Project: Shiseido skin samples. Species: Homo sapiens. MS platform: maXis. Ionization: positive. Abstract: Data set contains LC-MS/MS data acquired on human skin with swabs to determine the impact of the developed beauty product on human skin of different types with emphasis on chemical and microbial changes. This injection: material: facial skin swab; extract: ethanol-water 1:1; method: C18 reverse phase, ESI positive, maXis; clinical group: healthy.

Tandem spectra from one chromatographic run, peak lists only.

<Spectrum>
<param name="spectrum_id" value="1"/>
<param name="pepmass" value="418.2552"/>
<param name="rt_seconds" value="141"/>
<mz>403.234 402.347 402.291 402.243 402.123 401.237 382.908 372.902 370.043 366.955 358.117 343.101 338.919 337.382 313.208 295.188 243.194 239.145 238.934 221.130 211.080 207.121 197.130 178.114 177.108 163.070 133.084 101.058</mz>
<y>14 7 5 16 4 100 7 6 2 2 9 9 8 7 4 2 8 9 5 7 4 6 7 8 9 7 5 6</y>
</Spectrum>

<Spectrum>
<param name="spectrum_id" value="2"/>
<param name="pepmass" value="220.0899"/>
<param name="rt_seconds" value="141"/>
<mz>218.170 198.083 183.073 176.071 175.020 167.022 154.056 153.053</mz>
<y>73 20 17 55 74 77 90 100</y>
</Spectrum>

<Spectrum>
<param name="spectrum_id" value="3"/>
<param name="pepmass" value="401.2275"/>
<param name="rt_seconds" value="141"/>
<mz>376.997 371.149 363.071 357.207 354.893 347.860 341.001 340.105 335.828 333.375 331.741 330.820 321.078 316.099 289.146 282.155 279.048 251.151 215.130 207.125 205.060 195.122 191.000 177.109 163.090 151.095 145.082 134.086 133.087 101.054</mz>
<y>92 43 44 42 66 65 43 66 53 37 59 19 33 31 43 9 29 38 58 41 46 53 49 85 48 53 49 44 100 12</y>
</Spectrum>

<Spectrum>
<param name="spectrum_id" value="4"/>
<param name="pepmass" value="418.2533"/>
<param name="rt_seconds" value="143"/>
<mz>405.206 403.193 401.330 401.238 397.046 387.461 380.915 378.387 364.935 359.249 357.228 330.117 320.021 307.254 289.847 283.145 270.188 251.146 247.060 246.120 235.129 228.908 215.133 208.048 200.930 165.056 143.816 127.078 101.065</mz>
<y>7 22 31 100 13 27 32 25 26 22 26 25 11 6 24 24 22 19 20 24 20 21 30 18 6 23 5 23 30</y>
</Spectrum>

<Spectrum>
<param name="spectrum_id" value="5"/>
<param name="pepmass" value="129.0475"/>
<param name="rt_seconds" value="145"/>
<mz>129.050 117.503 92.946</mz>
<y>100 5 33</y>
</Spectrum>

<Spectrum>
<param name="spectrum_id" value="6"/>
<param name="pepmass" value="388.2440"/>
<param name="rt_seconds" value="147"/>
<mz>373.228 372.234 371.226 369.386 368.883 329.892 309.186 282.896 265.173 221.138 207.138 195.133 178.119 177.109 135.120 133.085 90.069 89.058</mz>
<y>3 12 100 3 2 2 3 2 3 3 6 3 2 6 2 17 2 8</y>
</Spectrum>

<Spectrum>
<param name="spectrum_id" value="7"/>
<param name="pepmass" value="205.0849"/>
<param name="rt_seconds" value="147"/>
<mz>205.086 187.007 186.076 183.074 181.007 174.071</mz>
<y>100 10 7 11 7 9</y>
</Spectrum>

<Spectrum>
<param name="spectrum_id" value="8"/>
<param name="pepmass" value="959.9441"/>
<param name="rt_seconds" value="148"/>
<mz>957.989 951.980 921.965 902.096 881.178 798.156 789.984 751.377 738.902 733.508 733.351 725.293 714.586 699.796 678.989 662.813 611.193 600.055 513.084 442.688 430.212 428.062 319.140 266.196 205.089 138.049 129.049</mz>
<y>100 41 28 29 28 38 23 18 52 19 16 8 17 16 27 27 36 26 44 14 43 8 25 9 26 36 36</y>
</Spectrum>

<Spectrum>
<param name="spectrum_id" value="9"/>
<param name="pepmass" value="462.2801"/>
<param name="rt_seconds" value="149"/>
<mz>452.335 448.778 447.273 446.864 446.297 446.261 445.264 442.919 437.915 427.899 414.841 410.841 401.235 384.254 379.880 367.058 364.806 363.993 359.240 351.020 347.090 339.381 304.883 295.171 283.176 275.898 265.169 256.927 195.123 195.042 189.113 178.112 177.111 145.095 133.086 89.061</mz>
<y>8 7 5 7 10 30 100 5 6 7 7 5 11 5 6 6 7 11 7 12 5 8 8 9 6 7 6 9 8 7 12 10 10 12 25 8</y>
</Spectrum>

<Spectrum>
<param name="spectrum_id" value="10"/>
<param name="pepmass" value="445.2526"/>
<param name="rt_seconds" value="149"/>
<mz>443.306 429.140 401.223 373.188 344.199 303.150 298.035 297.032 295.168 251.145 250.088 239.157 196.127 189.118 177.112 146.117 133.087 89.053</mz>
<y>52 48 83 56 87 85 76 73 27 57 41 56 67 83 79 100 64 64</y>
</Spectrum>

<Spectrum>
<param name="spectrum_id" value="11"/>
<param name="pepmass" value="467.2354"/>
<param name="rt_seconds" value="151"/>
<mz>465.309 465.197 464.867 464.211 461.930 460.536 448.900 448.233 437.218 431.210 429.892 429.278 428.848 420.918 419.966 418.120 412.827 411.263 409.086 408.901 407.861 404.907 394.839 392.824 388.389 388.151 374.828 356.823 352.853 332.385 305.845 287.176 202.100 134.119 129.105</mz>
<y>75 47 45 42 46 14 31 74 33 37 100 32 26 53 46 54 29 53 43 45 71 38 41 39 11 50 48 44 46 44 53 67 22 12 79</y>
</Spectrum>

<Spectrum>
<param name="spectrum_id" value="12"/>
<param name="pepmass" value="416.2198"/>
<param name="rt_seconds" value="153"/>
<mz>411.189 399.028 396.400 388.015 379.082 378.849 369.103 368.165 356.863 354.243 335.132 327.202 310.123 283.174 281.140 278.867 268.011 261.105 250.078 242.984 229.153 223.127 221.140 221.045 217.133 216.118 202.108 177.137 177.108 159.065 134.086 133.085 123.922 115.056 95.082 89.060</mz>
<y>30 21 29 22 25 20 21 24 20 37 31 14 20 18 16 17 11 16 32 26 42 18 38 22 32 100 56 27 18 41 25 92 7 44 24 55</y>
</Spectrum>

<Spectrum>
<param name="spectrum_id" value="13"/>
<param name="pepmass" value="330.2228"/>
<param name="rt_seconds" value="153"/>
<mz>316.085 309.131 293.169 280.886 261.311 237.011 233.082 217.121 215.105 215.068 208.895 203.077 199.118 185.114 179.075 171.041 168.797 165.086 150.096 145.050 128.982 107.049</mz>
<y>12 25 16 25 3 31 32 19 44 52 14 18 36 19 11 22 5 23 24 22 14 100</y>
</Spectrum>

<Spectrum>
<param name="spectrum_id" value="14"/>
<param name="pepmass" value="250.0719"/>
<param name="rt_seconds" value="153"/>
<mz>241.080 239.055 237.027 233.123 231.015 230.079 227.958 223.055 219.016 207.014 202.067 201.005 193.061 191.938 189.911 189.052 185.057 184.053 182.990 175.049 158.991 150.098 137.033 135.000 133.045 128.986 128.015 119.019 116.986 115.036 107.048 97.026 88.047</mz>
<y>32 7 36 7 8 10 7 9 26 21 15 24 100 7 9 7 11 35 7 10 18 11 7 12 8 16 16 15 10 10 46 27 8</y>
</Spectrum>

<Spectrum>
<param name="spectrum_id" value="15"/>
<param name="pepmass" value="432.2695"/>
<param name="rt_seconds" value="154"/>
<mz>417.268 416.258 415.251 371.237 254.119 221.136 178.112 177.112 134.090 133.085 132.097 90.063 89.059</mz>
<y>7 28 100 3 2 3 2 16 3 19 2 3 9</y>
</Spectrum>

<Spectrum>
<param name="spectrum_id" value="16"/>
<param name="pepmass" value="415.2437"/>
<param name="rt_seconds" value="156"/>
<mz>413.176 392.882 391.305 373.314 370.204 353.152 352.864 350.853 332.862 331.087 327.201 317.001 316.837 272.201 265.166 260.125 254.904 241.093 221.139 213.155 202.120 198.112 181.049 177.110 133.080 99.046 89.057</mz>
<y>61 28 45 46 56 19 46 42 32 39 75 11 58 47 59 20 41 72 47 43 61 9 57 64 65 80 100</y>
</Spectrum>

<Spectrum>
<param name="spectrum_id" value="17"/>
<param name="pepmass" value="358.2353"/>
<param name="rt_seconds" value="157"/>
<mz>356.267 343.221 342.223 342.086 341.217 339.147 339.101 331.215 326.997 325.917 303.184 297.197 285.880 283.182 280.884 279.171 266.166 265.165 253.156 252.973 245.126 237.102 229.120 221.135 201.039 191.130 189.127 178.112 178.069 177.107 162.107 149.109 147.098 133.086 103.081 89.060</mz>
<y>3 4 15 3 100 3 3 9 4 4 2 4 5 5 7 4 5 4 10 4 3 5 6 3 5 4 5 4 6 12 4 5 27 19 6 5</y>
</Spectrum>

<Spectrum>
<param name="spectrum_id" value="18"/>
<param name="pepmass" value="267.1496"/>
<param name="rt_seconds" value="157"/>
<mz>250.941 241.004 203.051 201.919 194.855 181.082 167.036 161.059 156.992 139.033</mz>
<y>56 67 16 11 58 43 57 54 25 100</y>
</Spectrum>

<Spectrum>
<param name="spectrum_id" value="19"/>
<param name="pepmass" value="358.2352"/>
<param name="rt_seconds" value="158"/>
<mz>343.219 342.216 341.270 341.218 339.983 273.917 268.106 265.170 253.163 246.033 239.192 239.152 239.072 231.066 217.095 212.106 210.058 209.005 193.083 178.117 177.110 165.115 161.057 147.098 134.089 133.087 104.079 103.074 89.073 89.057</mz>
<y>5 13 8 100 3 3 3 3 2 5 4 3 2 3 2 2 4 4 6 3 10 3 6 11 5 13 5 14 4 4</y>
</Spectrum>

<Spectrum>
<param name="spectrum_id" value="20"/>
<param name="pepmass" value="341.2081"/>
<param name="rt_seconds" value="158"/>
<mz>339.277 321.154 293.955 279.056 261.089 246.142 235.156 231.053 226.997 223.013 203.060 193.080 193.063 177.143 151.033 147.100 133.084 103.075 101.061 90.974 89.056</mz>
<y>31 25 42 30 30 13 32 29 28 24 17 23 26 21 27 43 100 29 40 35 15</y>
</Spectrum>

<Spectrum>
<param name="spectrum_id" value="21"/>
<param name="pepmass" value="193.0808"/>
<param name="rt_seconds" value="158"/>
<mz>176.987 174.973 161.058 156.962 152.945 141.091 133.063 129.960 105.069</mz>
<y>24 40 79 26 17 10 35 25 100</y>
</Spectrum>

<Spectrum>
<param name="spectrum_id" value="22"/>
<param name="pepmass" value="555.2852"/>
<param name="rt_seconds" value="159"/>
<mz>552.349 550.206 543.504 543.184 539.328 536.335 486.407 483.835 482.987 475.855 468.565 434.985 431.014 428.873 423.040 387.114 375.800 362.188 354.010 341.027 332.398 323.147 292.086 271.053 262.031 249.059 246.951</mz>
<y>39 29 82 44 87 39 64 76 54 33 60 41 75 76 70 33 100 27 50 41 77 53 51 43 61 73 68</y>
</Spectrum>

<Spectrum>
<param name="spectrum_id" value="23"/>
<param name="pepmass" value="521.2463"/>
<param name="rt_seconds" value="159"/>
<mz>519.501 519.253 518.996 518.307 512.728 507.497 499.108 498.496 498.157 477.096 455.506 452.695 449.830 449.010 445.073 443.039 430.847 426.943 424.228 395.484 391.935 386.175 373.899 356.987 356.830 350.864 342.875 337.110 307.103 291.122 258.956 246.915 229.911 216.126 207.101 205.063</mz>
<y>27 29 23 18 17 100 19 80 23 16 27 13 28 18 38 15 18 23 22 22 15 18 21 14 16 18 23 24 16 14 16 15 22 23 20 29</y>
</Spectrum>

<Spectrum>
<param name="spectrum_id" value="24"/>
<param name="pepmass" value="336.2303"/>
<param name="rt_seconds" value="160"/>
<mz>334.261 326.168 325.956 319.326 312.936 307.132 271.081 263.138 219.143 218.142 217.145 217.037 200.141 199.131 153.066 109.102 95.083</mz>
<y>25 31 21 29 26 19 25 16 24 17 100 24 36 66 7 24 18</y>
</Spectrum>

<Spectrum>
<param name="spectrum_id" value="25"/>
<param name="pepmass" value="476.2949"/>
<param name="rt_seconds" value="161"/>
<mz>474.223 461.284 460.283 459.390 459.279 371.223 327.198 283.172 221.133 177.111 134.088 133.086 89.058</mz>
<y>3 7 26 3 100 3 3 2 5 6 2 16 5</y>
</Spectrum>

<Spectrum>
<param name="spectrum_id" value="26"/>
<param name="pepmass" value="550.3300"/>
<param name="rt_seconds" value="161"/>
<mz>547.339 535.365 535.318 534.322 534.202 533.960 533.319 526.505 514.496 497.122 485.131 483.832 482.250 481.258 453.965 447.145 424.227 423.762 417.153 405.079 365.128 358.397 358.213 313.040 268.088 253.140 249.923 245.155 229.098 207.122 203.116 178.115 146.090 133.966 133.080 89.059</mz>
<y>21 16 15 40 12 18 100 16 14 16 12 16 12 45 14 15 27 22 13 21 14 25 18 18 16 16 16 20 19 15 17 14 23 15 15 22</y>
</Spectrum>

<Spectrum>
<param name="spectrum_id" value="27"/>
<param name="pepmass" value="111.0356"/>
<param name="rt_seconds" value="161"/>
<mz>99.532 98.512 97.026 90.527 89.506 88.523 88.139 88.022 74.979</mz>
<y>100 72 18 28 48 35 3 41 19</y>
</Spectrum>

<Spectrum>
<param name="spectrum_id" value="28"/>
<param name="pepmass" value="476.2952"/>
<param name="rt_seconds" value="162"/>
<mz>474.232 474.198 460.282 459.280 459.148 439.217 422.217 420.894 408.915 406.397 401.659 401.096 388.849 384.120 371.227 368.120 344.057 340.364 336.913 327.197 312.101 298.840 266.172 260.117 249.109 234.071 224.063 223.014 222.140 221.141 219.159 211.024 196.124 177.116 133.087 89.059</mz>
<y>24 4 27 100 5 5 7 8 6 8 7 7 5 6 8 5 8 14 5 4 8 6 5 14 9 7 5 6 9 5 6 7 5 27 27 8</y>
</Spectrum>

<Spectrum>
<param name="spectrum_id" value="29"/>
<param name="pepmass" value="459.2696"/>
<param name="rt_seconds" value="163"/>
<mz>459.270 457.136 457.072 440.213 422.262 418.019 415.253 386.998 384.910 383.007 377.044 367.124 353.215 351.053 320.117 313.116 312.941 303.033 301.108 282.802 263.165 256.064 249.109 245.134 237.117 227.152 214.027 201.050 191.068 177.106 133.087 104.079</mz>
<y>100 6 24 19 19 21 32 6 15 27 12 38 22 26 26 24 29 21 20 6 18 21 23 27 40 18 38 24 15 5 50 36</y>
</Spectrum>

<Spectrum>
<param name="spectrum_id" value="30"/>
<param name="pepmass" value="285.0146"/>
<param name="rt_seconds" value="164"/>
<mz>283.157 269.280 267.143 267.029 264.907 238.920 229.026 215.058 206.059 202.103 193.044 165.088 161.067 158.028 158.006 157.020 156.892 156.011 130.015 110.055 108.043 92.057</mz>
<y>3 3 5 3 3 5 6 5 6 5 4 4 6 6 4 5 3 100 5 4 15 3</y>
</Spectrum>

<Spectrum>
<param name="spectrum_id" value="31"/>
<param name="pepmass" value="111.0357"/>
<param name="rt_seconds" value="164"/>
<mz>108.536 99.534 98.510 97.028 90.840 90.527</mz>
<y>53 40 36 30 7 100</y>
</Spectrum>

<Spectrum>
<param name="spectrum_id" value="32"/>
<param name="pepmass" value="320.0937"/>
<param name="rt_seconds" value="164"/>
<mz>318.226 308.070 302.910 301.153 300.944 299.050 293.121 287.078 285.190 282.914 278.081 270.697 269.007 261.104 249.109 243.010 232.952 230.067 221.112 221.077 219.011 215.166 207.029 199.134 197.041 188.073 186.815 181.051 179.068 173.095 170.060 167.067 165.002 158.988 149.055 98.983</mz>
<y>69 19 15 36 18 6 23 9 19 24 29 10 57 9 34 15 16 34 8 11 24 28 12 100 20 68 12 30 32 21 18 53 5 12 19 35</y>
</Spectrum>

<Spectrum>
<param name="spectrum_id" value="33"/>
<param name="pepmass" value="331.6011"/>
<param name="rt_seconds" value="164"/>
<mz>329.104 320.099 311.100 309.340 309.057 308.890 308.063 299.058 277.137 275.082 271.046 266.893 264.174 256.071 249.110 248.012 238.871 237.085 234.066 226.827 221.043 219.257 203.095 198.059 196.003 187.068 185.102 182.055 181.049 177.054 172.836 159.002 145.060 120.978 98.975</mz>
<y>59 100 27 2 7 9 56 27 12 27 11 13 14 21 16 11 16 11 13 5 16 4 13 20 10 9 22 28 22 24 4 9 15 18 13</y>
</Spectrum>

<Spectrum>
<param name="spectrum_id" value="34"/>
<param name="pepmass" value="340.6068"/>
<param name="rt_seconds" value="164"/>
<mz>329.892 329.124 325.092 322.978 320.938 320.099 314.076 313.209 305.094 296.918 291.036 276.915 275.893 269.008 267.090 262.883 236.973 230.072 219.099 217.094 205.084 191.198 189.088 185.061 182.050 181.050 179.067 171.079 163.079 163.038 116.068</mz>
<y>19 42 8 16 13 100 10 7 40 24 13 15 30 16 22 33 19 21 11 13 17 7 20 24 23 30 22 13 25 17 21</y>
</Spectrum>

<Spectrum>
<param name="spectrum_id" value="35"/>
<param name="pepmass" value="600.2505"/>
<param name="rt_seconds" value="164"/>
<mz>583.098 582.982 569.471 557.199 545.984 543.791 539.068 534.888 490.255 474.129 460.904 453.681 431.094 429.822 428.845 423.073 421.258 403.142 388.886 378.814 370.222 289.934 268.132 267.123 256.994 251.218 250.129 250.110 249.111 247.060 239.032 231.098 227.173 219.098 218.097 159.085</mz>
<y>8 8 10 10 7 10 13 8 9 9 11 12 12 9 8 7 12 14 9 10 12 7 23 19 8 7 9 11 100 8 11 10 8 7 11 7</y>
</Spectrum>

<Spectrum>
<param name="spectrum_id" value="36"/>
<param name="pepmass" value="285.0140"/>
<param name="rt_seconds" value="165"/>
<mz>283.154 259.013 255.903 240.885 239.113 221.137 221.029 211.103 184.092 181.045 159.083 157.011 156.062 156.012 132.010 113.096 110.060 107.010 92.048</mz>
<y>6 4 5 4 3 6 4 6 5 5 2 13 4 100 5 4 4 7 7</y>
</Spectrum>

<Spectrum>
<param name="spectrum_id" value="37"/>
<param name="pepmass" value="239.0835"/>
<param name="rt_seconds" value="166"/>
<mz>239.085 237.140 202.072 198.953 192.096 190.093 123.858 120.079 99.038</mz>
<y>100 39 40 35 32 18 9 16 31</y>
</Spectrum>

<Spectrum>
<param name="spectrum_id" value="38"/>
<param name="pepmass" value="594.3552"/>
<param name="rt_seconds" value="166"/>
<mz>592.354 592.184 579.348 579.176 578.371 577.349 563.838 556.316 548.020 526.783 526.297 525.283 525.154 522.974 505.061 502.318 495.690 464.805 462.927 459.433 430.246 425.013 399.811 390.140 387.142 346.849 342.984 331.208 327.938 322.988 302.899 295.182 215.086 122.079 119.046 99.046</mz>
<y>15 34 18 15 17 100 16 24 20 9 18 88 14 24 34 27 31 20 11 41 23 18 16 25 13 21 23 19 39 25 7 30 29 13 23 25</y>
</Spectrum>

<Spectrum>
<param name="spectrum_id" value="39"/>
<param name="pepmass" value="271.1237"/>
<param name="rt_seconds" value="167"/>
<mz>262.235 260.918 254.907 253.955 252.961 249.116 242.089 237.218 234.947 233.073 228.100 227.072 226.015 208.061 205.096 197.997 196.028 157.071 145.013 142.072 134.100 125.026 123.114 98.975</mz>
<y>32 49 49 59 91 83 42 34 100 37 16 47 36 40 51 27 50 43 40 59 36 52 100 51</y>
</Spectrum>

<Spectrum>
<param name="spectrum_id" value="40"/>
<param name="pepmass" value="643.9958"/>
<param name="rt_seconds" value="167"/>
<mz>638.748 627.312 614.126 593.108 565.173 559.664 547.135 535.296 499.790 487.032 484.469 468.337 459.412 456.815 454.748 450.148 425.253 395.821 395.016 372.410 369.042 368.883 310.028 302.875 285.106 285.066 272.135 271.059 257.097 257.052 250.019 247.800 190.094 181.135 161.064 156.941</mz>
<y>19 26 27 39 43 10 31 39 39 23 34 10 51 37 24 59 38 100 15 57 56 42 41 37 37 53 33 43 30 32 49 12 40 44 70 10</y>
</Spectrum>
